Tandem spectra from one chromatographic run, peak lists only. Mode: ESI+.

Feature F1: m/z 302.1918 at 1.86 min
strong (>30%): 86.0496 129.0638 217.1091 245.1059
medium (5-30%): 70.0132 84.0332 87.0514 110.0287 120.0437 279.0480

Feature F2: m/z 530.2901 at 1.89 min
strong (>30%): 129.0640 147.0425 157.0639 171.0829 227.0439 244.0709 261.0995
medium (5-30%): 72.0301 130.0114 202.0545

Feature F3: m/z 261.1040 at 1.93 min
strong (>30%): 98.9312 107.0071 116.9456 120.0412 134.9593
medium (5-30%): 136.0401 152.9730 154.0400 155.0481 188.0443

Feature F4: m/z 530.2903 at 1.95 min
strong (>30%): 129.0643 147.0426 171.0827 202.0553 227.0444 244.0708 261.0996
medium (5-30%): 155.0492 157.0642 270.1621

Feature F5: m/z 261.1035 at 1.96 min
strong (>30%): 98.9315 107.0063 116.9458 134.9595 136.0394
medium (5-30%): 120.0409 152.9734 154.0396 155.0468 176.9780

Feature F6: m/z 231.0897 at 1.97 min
strong (>30%): 143.0373 158.0632 168.0493
medium (5-30%): 130.0271 144.0432 146.0258 154.0314 156.0473 157.0544 159.0676

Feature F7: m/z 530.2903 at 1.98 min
strong (>30%): 129.0645 147.0420 171.0809 202.0562 227.0437 244.0700 261.0998
medium (5-30%): 157.0643 226.0590 384.2112

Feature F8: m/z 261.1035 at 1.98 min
strong (>30%): 98.9313 107.0067 116.9454 134.9597 136.0392
medium (5-30%): 120.0414 152.9732 154.0384 155.0484 194.9906

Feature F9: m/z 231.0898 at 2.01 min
strong (>30%): 143.0371 158.0634
medium (5-30%): 130.0276 144.0443 146.0245 154.0312 156.0474 157.0545 159.0668 168.0492

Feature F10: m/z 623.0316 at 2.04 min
strong (>30%): 477.9836 540.0023 558.0143 623.0320
medium (5-30%): 393.9606 413.9676 415.9636 455.9807 475.9883 541.0031

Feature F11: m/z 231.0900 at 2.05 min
strong (>30%): 143.0375 158.0634 168.0493
medium (5-30%): 130.0278 132.9196 144.0422 154.0309 156.0466 157.0557 159.0677

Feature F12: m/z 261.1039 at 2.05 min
strong (>30%): 98.9307 107.0068 116.9454 134.9592 136.0393 154.0405 155.0473
medium (5-30%): 113.0303 120.0415 152.9740

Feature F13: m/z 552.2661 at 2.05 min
strong (>30%): 127.0475 136.0393 147.0412 155.0480 241.0608 244.1078 249.1388 258.0891 277.1367 301.1338

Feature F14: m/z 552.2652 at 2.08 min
strong (>30%): 127.0490 136.0391 147.0410 155.0475 241.0582 244.1074 249.1384 258.0881 301.1344
medium (5-30%): 277.1365

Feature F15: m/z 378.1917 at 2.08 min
strong (>30%): 136.0392
medium (5-30%): 72.0306 110.0290 116.0303 120.0408 129.0641 137.0436 221.0822 235.1224 292.9710

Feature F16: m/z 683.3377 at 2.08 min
strong (>30%): 527.2437 683.3375
medium (5-30%): 155.0483 189.0591 260.1024 286.1216 430.1842 431.1900 528.2482 584.2635

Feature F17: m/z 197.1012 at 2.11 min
strong (>30%): 70.0141 98.9312 116.9450 132.9208 150.9349 154.0401 197.1018
medium (5-30%): 90.9015 124.0730 134.9596

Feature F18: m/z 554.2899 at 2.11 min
strong (>30%): 127.0475 136.0389 155.0482 241.0597 244.1085 249.1381 258.0880 301.1335 554.2901
medium (5-30%): 226.0954

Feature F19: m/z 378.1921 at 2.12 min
strong (>30%): 136.0393
medium (5-30%): 110.0290 116.0312 120.0411 129.0636 137.0422 176.0526 196.0329 221.0796 235.1226

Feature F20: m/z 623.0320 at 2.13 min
strong (>30%): 477.9838 540.0031 558.0144 623.0314
medium (5-30%): 393.9600 413.9671 415.9628 455.9814 475.9874 541.0057

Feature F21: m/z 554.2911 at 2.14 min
strong (>30%): 127.0483 136.0388 155.0482 244.1074 301.1347 554.2919
medium (5-30%): 226.0963 249.1392 258.0881 335.0790

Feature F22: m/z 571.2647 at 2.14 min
strong (>30%): 571.2639
medium (5-30%): 70.0137 127.0482 155.0472 244.1071 255.1255 312.1518 333.0398
weak (<5%): 158.0591 167.0498

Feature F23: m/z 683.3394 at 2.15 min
strong (>30%): 286.1227 430.1861 527.2431 683.3408
medium (5-30%): 127.0491 155.0468 189.0591 260.1050 528.2451 584.2664

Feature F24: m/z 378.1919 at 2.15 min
strong (>30%): 136.0391
medium (5-30%): 70.0125 110.0293 116.0293 120.0408 129.0637 137.0421 196.0340 217.0714 235.1207

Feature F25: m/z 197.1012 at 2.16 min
strong (>30%): 70.0136 124.0732 154.0402 197.1014
medium (5-30%): 72.0298 98.0150 141.1028 150.9351 153.0321 169.1019

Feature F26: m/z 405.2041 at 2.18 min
strong (>30%): 84.0333 120.0410 129.0639 130.0487 147.0776 231.0901 405.2034
medium (5-30%): 83.9970 136.0258 186.0645

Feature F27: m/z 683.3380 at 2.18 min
strong (>30%): 430.1854 527.2440 683.3398
medium (5-30%): 155.0473 189.0596 260.1041 286.1223 343.1498 528.2490 584.2684

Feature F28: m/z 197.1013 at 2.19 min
strong (>30%): 70.0136 124.0734 154.0400 197.1010
medium (5-30%): 98.0158 132.9212 141.1028 150.9349 153.0321 169.1025

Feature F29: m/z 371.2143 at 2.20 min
strong (>30%): 129.0643
medium (5-30%): 70.0139 84.0328 98.9312 222.1004 240.1124 258.1257 371.2178
weak (<5%): 86.0490 110.0295

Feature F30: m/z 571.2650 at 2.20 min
strong (>30%): 571.2648
medium (5-30%): 127.0480 155.0484 158.0612 175.0884 189.0573 243.0589 255.1243 286.1213 312.1515

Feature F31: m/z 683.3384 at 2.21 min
strong (>30%): 527.2433 683.3428
medium (5-30%): 155.0481 189.0580 260.1051 268.1090 286.1230 430.1883 528.2460 584.2637

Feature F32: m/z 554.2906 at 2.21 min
strong (>30%): 127.0484 136.0391 155.0481 226.0950 244.1066 249.1380 258.0867 301.1325 331.1023 554.2902

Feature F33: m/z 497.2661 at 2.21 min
strong (>30%): 127.0484 155.0479 187.0785
medium (5-30%): 70.0131 129.0649 244.1076 254.1310 311.1569 329.1673 497.2679

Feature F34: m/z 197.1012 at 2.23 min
strong (>30%): 70.0136 124.0734 150.9346 154.0400 169.1027 197.1014
medium (5-30%): 98.0158 98.9307 132.9202 153.0318

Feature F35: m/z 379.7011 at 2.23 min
strong (>30%): 86.0125 116.0293 129.0645 136.0388 221.0794 235.1214 249.0762 370.2440
medium (5-30%): 110.0290 211.0930

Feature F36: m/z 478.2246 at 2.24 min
strong (>30%): 120.0409 217.0939
medium (5-30%): 70.0142 129.0650 175.0565 199.0817 218.0976 245.0705 255.0793 297.0922

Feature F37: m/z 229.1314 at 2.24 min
strong (>30%): 70.0136 143.0372 158.0644 168.0491
medium (5-30%): 130.0274 154.0327 156.0470 157.0545 170.0359 227.1157

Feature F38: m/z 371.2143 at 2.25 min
strong (>30%): 129.0643
medium (5-30%): 70.0137 84.0325 86.0492 110.0300 120.0412 127.0472 136.0385 240.1133 258.1241

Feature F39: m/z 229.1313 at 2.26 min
strong (>30%): 70.0134 143.0374 158.0633
medium (5-30%): 86.0493 130.0274 154.0310 156.0462 168.0491 170.0381 227.1155

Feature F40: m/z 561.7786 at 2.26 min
strong (>30%): 189.0584 244.1075 355.1726 414.1886 440.2158 442.2339 511.2468
medium (5-30%): 155.0480 169.0658 414.2371

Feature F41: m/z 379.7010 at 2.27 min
strong (>30%): 136.0387 221.0790 235.1218
medium (5-30%): 110.0290 116.0301 120.0408 173.0620 249.0771 279.1155 370.2450

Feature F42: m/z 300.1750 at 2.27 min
strong (>30%): 86.0493 116.0299 157.1007
medium (5-30%): 70.0136 84.0336 110.0293 129.0635 130.0269 136.0258 158.0632

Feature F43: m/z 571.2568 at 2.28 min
strong (>30%): 127.0481 155.0480 247.0905 417.1726 571.2626
medium (5-30%): 255.1241 268.1104 312.1516 325.1372 514.2287

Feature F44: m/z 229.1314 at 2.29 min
strong (>30%): 70.0134
medium (5-30%): 86.0122 86.0487 114.0137 136.0742 143.0381 158.0638 170.0374 199.1179 227.1157

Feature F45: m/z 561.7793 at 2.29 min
strong (>30%): 189.0586 212.0777 244.1074 349.1743 355.1738 414.1897 442.2336 511.2466
medium (5-30%): 414.2351 440.2148

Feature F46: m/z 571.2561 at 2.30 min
strong (>30%): 127.0481 155.0480 247.0900 417.1736 571.2628
medium (5-30%): 171.0452 255.1241 268.1110 325.1369 514.2297

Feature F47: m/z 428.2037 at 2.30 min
strong (>30%): 86.0124 86.0491 127.0485 129.0641 155.0475 171.0453 187.0804 217.0937 314.1566 364.1698

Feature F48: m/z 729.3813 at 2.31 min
strong (>30%): 155.0482 181.0686 187.0797 282.1270 300.1391 486.2512 507.2538 525.2637 543.2756 729.3821

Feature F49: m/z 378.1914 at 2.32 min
strong (>30%): 70.0135 136.0387 279.1161
medium (5-30%): 110.0296 120.0405 127.0478 129.0645 169.1017 173.0609 280.1182

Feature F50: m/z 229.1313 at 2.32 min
strong (>30%): 70.0138 86.0125 114.0137 114.0500 136.0756 170.0382 227.1150
medium (5-30%): 86.0492 125.0312 199.1165

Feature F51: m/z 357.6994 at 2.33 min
strong (>30%): 70.0134 86.0494 129.0643 185.1359 213.1098 239.1282 245.0917 329.2146
medium (5-30%): 110.0291 256.1542

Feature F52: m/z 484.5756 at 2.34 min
strong (>30%): 70.0132 86.0127 86.0489 127.0476 129.0641 155.0487 171.0457 203.0770 244.1059 268.1100

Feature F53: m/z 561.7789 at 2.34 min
strong (>30%): 189.0590 212.0774 244.1069 349.1739
medium (5-30%): 155.0477 173.0619 230.0911 377.1670 442.2322 511.2477

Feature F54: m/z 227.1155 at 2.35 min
strong (>30%): 86.0129 114.0135 114.0501 136.0750 170.0375 227.1158
medium (5-30%): 86.0495 125.0321 153.1055 199.1167

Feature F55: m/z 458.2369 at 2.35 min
strong (>30%): 86.0494 203.0764
medium (5-30%): 70.0134 84.0330 129.0644 143.0826 171.0452 240.1133 245.0918 373.1646

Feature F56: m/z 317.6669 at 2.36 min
strong (>30%): 129.0641 136.0391 227.0787 244.1077
medium (5-30%): 70.0135 119.0095 130.0119 147.0415 256.1441 292.1480

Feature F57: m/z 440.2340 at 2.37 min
strong (>30%): 127.0480 155.0482 213.0979
medium (5-30%): 70.0137 143.0456 171.0456 183.1201 200.1119 255.1246 425.2063

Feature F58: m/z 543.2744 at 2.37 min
strong (>30%): 226.0950 258.0887 259.0722 276.1008 373.1609
medium (5-30%): 115.0457 143.0820 198.0965 356.1346 374.1628

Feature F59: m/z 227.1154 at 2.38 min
strong (>30%): 86.0127 114.0139 114.0508 136.0752 170.0375 199.1174 227.1156
medium (5-30%): 125.0320 143.0422 153.1050

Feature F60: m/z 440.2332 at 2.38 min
strong (>30%): 127.0482 155.0482 213.0979
medium (5-30%): 70.0139 86.0491 171.0454 183.1204 200.1127 212.0778 327.1522

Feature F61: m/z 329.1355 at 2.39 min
strong (>30%): 120.0411
medium (5-30%): 86.0492 103.0112 116.0300 121.0446 129.0649 136.0390 165.0233 185.1362
weak (<5%): 70.0132

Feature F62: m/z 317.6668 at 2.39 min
strong (>30%): 120.0406 129.0640 136.0392 227.0794 244.1074
medium (5-30%): 70.0136 84.0330 86.0491 147.0425 149.0254

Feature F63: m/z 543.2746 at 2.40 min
strong (>30%): 226.0953 258.0886 373.1605
medium (5-30%): 70.0136 129.0643 198.0967 259.0730 276.1006 356.1338 374.1646

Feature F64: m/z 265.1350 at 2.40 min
strong (>30%): 120.0410
medium (5-30%): 70.0133 103.0109 116.0302 121.0447
weak (<5%): 72.0296 84.0332 110.0275 117.0336 129.0649

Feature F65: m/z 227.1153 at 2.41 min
strong (>30%): 70.0135 86.0127 86.0491 114.0130 114.0503 136.0753 153.1054 170.0376 227.1160
medium (5-30%): 158.0628

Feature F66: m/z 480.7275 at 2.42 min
strong (>30%): 86.0490 129.0645 131.0803 136.0392 171.0463 186.0587 242.1292 266.1105 299.1569 415.1790

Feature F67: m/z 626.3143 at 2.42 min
strong (>30%): 286.1223 456.2022 623.0325
medium (5-30%): 155.0481 171.0460 189.0588 268.1104 287.1256 457.2057 624.0334

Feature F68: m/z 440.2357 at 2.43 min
strong (>30%): 213.0981
medium (5-30%): 70.0133 86.0494 127.0480 129.0642 155.0480 200.1127 212.0782 214.1015 327.1526

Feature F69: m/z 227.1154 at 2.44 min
strong (>30%): 67.9974 86.0127 86.0490 114.0136 114.0506 124.0733 136.0757 153.1046 181.1058 227.1156

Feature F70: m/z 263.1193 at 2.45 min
strong (>30%): 120.0411
medium (5-30%): 70.0134 103.0107 116.0299 121.0444
weak (<5%): 84.0329 104.0151 110.0292 117.0343 129.0635

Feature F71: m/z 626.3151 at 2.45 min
strong (>30%): 286.1225 456.2025 623.0317 624.0342
medium (5-30%): 155.0483 171.0459 189.0589 287.1260 457.2047 541.0096

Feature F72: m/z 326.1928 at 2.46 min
strong (>30%): 70.0135 86.0488 116.0301 120.0410 183.1198
medium (5-30%): 72.0300 110.0291 129.0632 136.0394 185.1361

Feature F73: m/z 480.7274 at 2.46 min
strong (>30%): 86.0490 110.0290 120.0407 129.0647 131.0803 136.0390 156.0437 242.1284 244.1088 299.1559

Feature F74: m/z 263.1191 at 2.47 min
strong (>30%): 120.0410
medium (5-30%): 70.0137 103.0110 116.0300 121.0444
weak (<5%): 93.0240 110.0291

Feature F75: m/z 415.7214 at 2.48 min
strong (>30%): 143.0824 233.1057 400.2211
medium (5-30%): 70.0135 136.0392 175.0884 226.0946 261.1039 383.1939 401.2236

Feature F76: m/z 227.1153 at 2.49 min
strong (>30%): 125.0322 181.0678
medium (5-30%): 70.0133 86.0130 86.0492 153.0690 153.1054 181.1044 182.0704 227.1167

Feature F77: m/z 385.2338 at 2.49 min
strong (>30%): 116.0300 173.0618 185.1366
medium (5-30%): 70.0135 72.0296 86.0492 127.0476 174.0646 213.1344 286.1598

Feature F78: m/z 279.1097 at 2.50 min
strong (>30%): 110.0294 132.0429 156.0435 170.0294
medium (5-30%): 115.0137 130.0275 142.0301 155.0585 159.0590 171.0325

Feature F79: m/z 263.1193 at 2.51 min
strong (>30%): 120.0410
medium (5-30%): 70.0139 103.0109 116.0299 121.0444
weak (<5%): 84.0334 93.0242 117.0335

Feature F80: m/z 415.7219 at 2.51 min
strong (>30%): 143.0824 175.0888 233.1060 400.2211
medium (5-30%): 70.0140 136.0388 226.0954 261.1035 383.1934 401.2239

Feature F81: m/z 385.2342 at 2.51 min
strong (>30%): 116.0301 173.0618
medium (5-30%): 72.0299 86.0491 127.0480 129.0640 174.0649 185.1361 213.1345 286.1589

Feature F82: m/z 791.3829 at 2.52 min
strong (>30%): 187.1156 215.1137 244.0715 316.1353 431.2057 502.2840 530.2795 548.2354 659.3262 791.3818

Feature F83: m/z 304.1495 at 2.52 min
strong (>30%): 146.0253 188.0422
medium (5-30%): 70.0137 72.0299 129.0645 132.0433 136.0389 144.0453 159.0590 189.0451

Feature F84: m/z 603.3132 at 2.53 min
strong (>30%): 244.1076
medium (5-30%): 136.0393 147.0417 169.1021 197.1013 233.1051 245.1106 407.1843 504.2409 603.3134

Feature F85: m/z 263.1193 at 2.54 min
strong (>30%): 120.0411
medium (5-30%): 70.0138 103.0106 116.0300 121.0445
weak (<5%): 93.0248 117.0344

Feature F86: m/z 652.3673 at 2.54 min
strong (>30%): 314.1562
medium (5-30%): 208.0818 217.0935 315.1596 321.1777 322.1624 339.1899 634.3571 635.3566 652.3683

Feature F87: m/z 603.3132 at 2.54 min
strong (>30%): 244.1075
medium (5-30%): 136.0389 147.0416 169.1019 197.1014 233.1058 245.1108 407.1848 504.2418 603.3141

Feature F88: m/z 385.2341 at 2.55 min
strong (>30%): 116.0302 173.0617
medium (5-30%): 70.0140 72.0301 86.0490 110.0290 120.0406 127.0482 129.0643 185.1361

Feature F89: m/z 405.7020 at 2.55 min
strong (>30%): 120.0413 129.0647 136.0389 244.1075
medium (5-30%): 86.0493 119.0089 147.0091 147.0419 181.0681 245.1093

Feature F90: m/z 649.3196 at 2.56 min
strong (>30%): 314.1559
medium (5-30%): 116.0301 208.0819 217.0935 226.0950 315.1591 321.1769 322.1620 339.1895 634.3563

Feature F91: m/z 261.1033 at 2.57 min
strong (>30%): 120.0410
medium (5-30%): 70.0135 86.0124 103.0112 116.0297 121.0447 160.0797 170.0374 170.0648 187.0947

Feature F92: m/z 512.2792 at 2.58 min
strong (>30%): 143.0825 155.0480 171.0821 187.0792 228.1106 244.1067 363.1910 425.2070 442.2348
medium (5-30%): 171.0454

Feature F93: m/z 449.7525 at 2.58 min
strong (>30%): 86.0490 129.0640 136.0395 171.1185 199.1175 256.1458
medium (5-30%): 70.0141 72.0300 120.0410 143.0822

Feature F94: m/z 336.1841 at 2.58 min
strong (>30%): 120.0411 132.0433 159.0594 170.0292 244.1077 244.1439
medium (5-30%): 143.0821 147.0779 175.0565 221.0684

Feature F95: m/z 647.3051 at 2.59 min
strong (>30%): 314.1561
medium (5-30%): 86.0491 116.0304 189.0600 208.0817 217.0936 322.1602 339.1890 634.3561 645.3583

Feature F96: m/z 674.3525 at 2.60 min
strong (>30%): 244.1077
medium (5-30%): 147.0418 233.1060 245.1109 261.1033 268.1465 407.1846 504.2422 505.2447
weak (<5%): 227.0797

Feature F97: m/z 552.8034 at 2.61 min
strong (>30%): 169.1026 185.1359 197.1016 213.1346 356.6860 450.2279 480.2395
medium (5-30%): 437.7183 462.2287 481.2432

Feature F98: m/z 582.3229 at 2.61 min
strong (>30%): 127.0484 155.0481 254.1297 272.1420 329.1680 582.3237
medium (5-30%): 169.1022 197.1016 226.1324 311.1559

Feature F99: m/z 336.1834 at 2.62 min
strong (>30%): 70.0138 120.0413 143.0825 147.0418 159.0588 170.0288 175.0571 221.0686 233.1055 244.1079

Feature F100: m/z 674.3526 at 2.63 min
strong (>30%): 244.1076
medium (5-30%): 147.0415 233.1057 245.1105 261.1034 268.1466 407.1839 504.2410 505.2442
weak (<5%): 129.0640

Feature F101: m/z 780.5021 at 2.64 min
strong (>30%): 372.2131 454.2227 568.3433 778.4138 780.5021
medium (5-30%): 169.1021 226.0952 310.1969 373.2163 511.2463

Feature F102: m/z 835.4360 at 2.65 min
strong (>30%): 511.2471 835.4362
medium (5-30%): 155.0485 414.1909 422.2302 512.2511 553.2946 568.2703 569.2749 592.3078

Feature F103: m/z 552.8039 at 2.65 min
strong (>30%): 86.0489 129.0640 148.0258 169.1025 185.1359 245.0923 399.1409 480.2394
medium (5-30%): 197.1011 242.1651

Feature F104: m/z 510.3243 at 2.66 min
strong (>30%): 213.0981
medium (5-30%): 70.0136 116.0299 171.1184 199.1172 214.1015
weak (<5%): 72.0298 169.1021 197.1014 312.1771

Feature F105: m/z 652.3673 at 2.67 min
strong (>30%): 314.1561
medium (5-30%): 208.0821 217.0938 315.1583 321.1768 322.1624 339.1894 634.3555 635.3561 652.3676

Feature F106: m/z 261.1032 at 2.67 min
strong (>30%): 120.0410 170.0375
medium (5-30%): 86.0120 98.9311 103.0109 114.0137 116.9445 121.0442 134.9589 261.1038

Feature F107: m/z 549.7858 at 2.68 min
strong (>30%): 244.1074
medium (5-30%): 86.0490 129.0641 147.0416 148.0262 183.1198 211.1190 245.1112 310.1961 399.1418

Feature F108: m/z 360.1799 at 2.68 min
strong (>30%): 70.0134 116.0296 120.0407 217.1084 263.1196
medium (5-30%): 86.0492 110.0296 129.0644 213.0982 264.1228

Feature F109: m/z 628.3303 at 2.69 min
strong (>30%): 228.1109 302.1188
medium (5-30%): 86.0492 155.0480 200.1124 205.0554 211.0822 303.1212 327.1889 401.1934

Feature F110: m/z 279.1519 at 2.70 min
strong (>30%): 86.0492 120.0408
medium (5-30%): 70.0135 83.9966 110.0292 121.0443 136.0392 156.0434 166.0553 170.0291

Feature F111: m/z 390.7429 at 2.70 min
strong (>30%): 86.0492 169.1023 185.1360 226.0952 372.2137
medium (5-30%): 70.0136 129.0648 257.1411 258.1253 275.1529

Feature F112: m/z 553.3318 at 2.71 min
strong (>30%): 244.1075
medium (5-30%): 70.0135 136.0388 147.0417 183.1203 211.1183 213.0980 227.0803 245.0934 553.3306

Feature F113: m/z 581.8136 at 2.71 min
strong (>30%): 143.0821 411.7189 496.7585 497.2594 555.2886
medium (5-30%): 155.0480 171.0458 183.1204 317.0960 353.2059

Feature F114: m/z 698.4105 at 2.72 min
strong (>30%): 183.1202 211.1187 217.0935 312.1763 318.1511 528.2993
medium (5-30%): 268.1464 294.1643 313.1795 482.2925

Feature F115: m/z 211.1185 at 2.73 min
strong (>30%): 138.0911 154.0401 211.1190
medium (5-30%): 70.0135 86.0493 98.0154 114.0505 153.0324 155.1211 183.1196

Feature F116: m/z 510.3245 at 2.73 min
strong (>30%): 213.0981
medium (5-30%): 70.0135 116.0300 171.1181 197.1008 199.1173 214.1008
weak (<5%): 86.0486 120.0403 312.1769

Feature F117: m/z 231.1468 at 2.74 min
strong (>30%): 72.0299 86.0496
medium (5-30%): 69.0180 84.0342 110.0304 130.0267 132.0636 143.0359 168.0489 184.0835

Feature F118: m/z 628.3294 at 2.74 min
strong (>30%): 101.0269 120.0410 233.1416 245.0920 261.1396 302.1182
medium (5-30%): 86.0491 181.0685 355.1483 389.2095

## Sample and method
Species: Paenibacillus peoriae
Instrument: impact HD
Sample: medium: DSMZ medium 830; setting: growth temperature 28 C; extract: methanol; strain: DSM 8320
Title: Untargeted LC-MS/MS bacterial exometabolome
